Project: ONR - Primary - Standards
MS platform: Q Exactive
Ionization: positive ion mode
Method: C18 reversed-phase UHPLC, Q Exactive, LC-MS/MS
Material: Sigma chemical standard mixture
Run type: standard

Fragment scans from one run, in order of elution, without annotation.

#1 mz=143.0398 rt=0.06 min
  78.9973|7
  84.9599|46
  97.0077|24
  102.0132|8
  102.9704|8
  120.0238|100

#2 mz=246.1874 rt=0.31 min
  106.0675|33
  146.0984|44
  147.1023|6
  222.9758|6
  246.1870|100

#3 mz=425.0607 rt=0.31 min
  98.9757|10
  116.9860|7
  124.9911|7
  143.0018|14
  152.9859|7
  158.9970|8
  161.0121|13
  192.0182|12
  205.0019|13
  223.0124|9
  233.0321|9
  248.9914|12
  251.0440|100
  291.0016|39

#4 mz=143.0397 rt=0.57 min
  78.9973|7
  84.9599|35
  97.0078|23
  102.0132|8
  102.9705|6
  120.0238|100

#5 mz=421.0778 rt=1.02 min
  142.0177|29
  160.0283|30
  186.0259|9
  204.0368|100
  222.0474|45
  248.0266|19
  266.0373|13
  333.0616|9
  333.1002|10
  377.0887|4
  421.0779|22

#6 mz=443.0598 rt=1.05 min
  214.0237|5
  259.8416|5
  270.0083|100
  293.2250|5
  384.0238|10
  391.4527|5
  392.9185|6
  399.0722|8
  425.0482|8
  443.0602|82

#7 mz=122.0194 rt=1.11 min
  60.9869|3
  78.9975|5
  79.0183|1
  84.9599|14
  97.0078|24
  99.0035|5
  100.0245|1
  102.9704|3
  104.0088|4
  122.0194|100

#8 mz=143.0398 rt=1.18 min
  78.9973|6
  84.9599|45
  97.0078|24
  98.0602|26
  102.0132|8
  102.9705|7
  120.0238|100

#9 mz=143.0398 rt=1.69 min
  78.9972|7
  84.9599|38
  97.0077|26
  102.0131|10
  102.9705|7
  120.0238|100

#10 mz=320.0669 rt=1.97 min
  84.9599|100
  102.9705|13
  297.0504|43
  315.0606|9

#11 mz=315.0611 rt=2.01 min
  84.9600|100
  102.9705|11
  247.1911|6
  279.0448|6
  297.0506|62
  315.0629|9

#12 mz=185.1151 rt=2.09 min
  84.9599|100
  102.9704|15
  125.9866|9
  143.9969|11
  185.1154|33

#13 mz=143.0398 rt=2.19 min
  78.9973|6
  84.9599|23
  97.0078|25
  102.0132|8
  102.9704|4
  120.0238|100

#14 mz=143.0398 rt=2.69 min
  78.9973|6
  79.0181|8
  84.9599|15
  97.0077|23
  102.0131|8
  120.0237|100

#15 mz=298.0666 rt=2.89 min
  76.9303|5
  88.8612|5
  98.0316|6
  100.0919|5
  177.0550|6
  189.0178|6
  198.0270|13
  213.0503|27
  231.0608|29
  257.0391|10
  275.0516|23
  280.0554|6
  298.0668|100

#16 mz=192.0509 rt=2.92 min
  150.0446|8
  151.0248|27
  151.0426|8
  167.0556|5
  168.0558|22
  169.0354|100
  169.0528|24
  170.0349|16
  171.0324|9

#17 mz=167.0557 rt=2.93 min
  84.9599|100
  102.9704|19
  120.9810|6
  143.9970|5
  149.0451|26
  151.0244|10
  167.0557|70

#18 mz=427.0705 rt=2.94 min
  56.9653|6
  97.1248|6
  221.0131|21
  225.0437|25
  239.0230|33
  251.0228|99
  269.0332|100
  427.0735|8

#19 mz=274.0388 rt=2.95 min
  56.9653|10
  67.0502|8
  84.9600|9
  210.9501|20
  221.0118|13
  225.0436|45
  232.9274|16
  239.0234|19
  243.0550|12
  250.9395|11
  251.0002|9
  251.0234|88
  269.0329|100

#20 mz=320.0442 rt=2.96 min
  207.0341|5
  221.0133|16
  225.0447|14
  239.0246|19
  251.0231|93
  252.0267|5
  265.0331|6
  269.0335|100
  279.0178|21
  287.0443|6
  298.0678|5
  313.3524|4

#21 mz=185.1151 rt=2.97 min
  60.9583|5
  84.9599|100
  89.0388|4
  102.9708|12
  117.0336|26
  143.9971|19
  145.0286|93
  158.0600|18
  162.0078|8
  185.1154|30

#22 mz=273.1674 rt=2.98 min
  59.8885|5
  176.9212|5
  176.9383|9
  201.0524|6
  208.9550|21
  232.9283|13
  260.1173|6
  269.0331|7
  273.1678|100

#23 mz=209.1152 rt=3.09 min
  84.9599|100
  102.9703|14
  125.9865|14
  126.9897|4
  143.9970|19
  149.0600|9
  209.1160|18

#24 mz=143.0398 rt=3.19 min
  60.9582|5
  78.9973|6
  79.0181|15
  84.9599|13
  88.0233|6
  97.0077|24
  102.0131|9
  120.0238|100

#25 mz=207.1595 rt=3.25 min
  84.9599|100
  102.9704|16
  125.9864|19
  143.9970|28

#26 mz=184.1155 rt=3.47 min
  60.9582|53
  61.0110|6
  77.0057|13
  79.0212|20
  81.0701|28
  84.9599|100
  93.0368|8
  95.0159|44
  101.9501|7
  101.9844|24
  102.9704|8
  143.9969|17
  161.0995|43
  162.0074|7

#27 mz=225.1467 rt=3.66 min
  84.9601|15
  101.9501|35
  119.9600|10
  137.9707|7
  145.9304|6
  160.9866|12
  163.9978|7
  225.1465|100

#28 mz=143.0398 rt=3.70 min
  60.9581|8
  70.0130|6
  78.9973|7
  79.0181|29
  84.9599|12
  88.0233|12
  97.0077|26
  102.0131|8
  120.0237|100

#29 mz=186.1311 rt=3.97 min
  61.0109|27
  79.0214|53
  84.9599|100
  88.0217|35
  91.9878|14
  93.0366|31
  95.0160|20
  118.0837|16
  163.1147|75
  164.1748|14
  175.0529|17

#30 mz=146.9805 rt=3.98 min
  64.9277|15
  64.9554|11
  97.0076|5
  105.9543|7
  122.0195|28
  123.0227|15
  123.9646|85
  124.0150|100
  130.0290|7
  142.0259|12

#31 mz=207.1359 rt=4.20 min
  84.9599|100
  102.9704|14
  125.9864|15
  143.9971|24

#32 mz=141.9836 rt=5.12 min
  56.9654|7
  58.9613|6
  59.9308|8
  60.9582|19
  70.0130|17
  72.9376|5
  75.1000|6
  78.9973|4
  79.0182|82
  88.0234|39
  97.0078|19
  102.0130|6
  118.9677|38
  120.0238|100

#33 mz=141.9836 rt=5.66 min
  56.9653|8
  58.9612|5
  59.9308|9
  60.9582|14
  70.0130|21
  75.1000|5
  79.0182|100
  88.0233|40
  97.0078|14
  113.9637|5
  118.9676|45
  120.0237|58

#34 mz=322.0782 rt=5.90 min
  281.0507|12
  283.0302|14
  299.0616|100
  300.0616|14

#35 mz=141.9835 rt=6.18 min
  56.9654|8
  59.9307|5
  60.9581|6
  70.0130|20
  79.0182|100
  88.0233|45
  118.9676|20
  120.0237|16

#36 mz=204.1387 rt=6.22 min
  72.9375|7
  113.9638|100
  131.9745|32
  154.9901|9
  204.1389|64

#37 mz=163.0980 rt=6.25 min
  72.9375|13
  82.0140|19
  100.0245|100
  105.0336|14
  113.9637|30
  116.9659|4
  118.0350|48
  121.9573|8
  131.9740|5
  139.9822|6
  140.0300|36
  140.9724|7
  163.0977|82

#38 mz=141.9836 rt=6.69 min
  56.9653|9
  59.9308|5
  60.9582|10
  70.0130|17
  75.1001|4
  79.0182|100
  88.0233|43
  113.9639|4
  118.9676|35
  120.0238|14

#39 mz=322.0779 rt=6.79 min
  237.9065|4
  281.0514|14
  282.1620|5
  283.0311|16
  299.0620|100
  300.0626|8

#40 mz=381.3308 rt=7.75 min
  97.0606|5
  127.0392|5
  129.0483|23
  145.0435|29
  381.3306|100

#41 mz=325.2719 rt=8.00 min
  52.9592|5
  56.9848|6
  128.8358|7
  325.2714|100

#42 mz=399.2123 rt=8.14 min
  57.0705|50
  156.1393|4
  205.0791|3
  311.2956|12
  335.8109|3
  365.8570|4
  399.2117|100

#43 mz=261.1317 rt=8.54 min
  54.7896|3
  56.6953|4
  68.2746|4
  71.1117|3
  74.6341|4
  75.5141|4
  98.7803|5
  261.1324|100

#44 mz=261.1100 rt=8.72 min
  51.9435|16
  52.0185|16
  162.8085|20
  202.0975|26
  219.2318|24
  261.1087|100

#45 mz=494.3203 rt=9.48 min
  57.0704|22
  244.0451|5
  253.0426|77
  309.1042|51
  354.1205|5
  359.2364|4
  365.1688|100
  421.2291|42
  477.2925|5

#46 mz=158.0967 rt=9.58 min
  85.0319|2
  102.0916|10
  116.9623|1
  117.9596|2
  158.0967|100

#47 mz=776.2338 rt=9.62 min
  73.0472|48
  91.0574|99
  149.0450|7
  167.0558|34
  223.0641|31
  225.0433|35
  281.0506|14
  285.0097|60
  299.0618|94
  355.0704|100
  359.0295|43
  371.1016|32
  373.0793|11
  429.0902|19

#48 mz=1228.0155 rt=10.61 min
  167.8095|4
  281.2952|24
  282.2791|100
  299.3060|22
  309.3249|37
  310.3100|85
  321.8110|4
  327.3365|17
  357.8718|4
  565.5671|28
  1067.0498|5
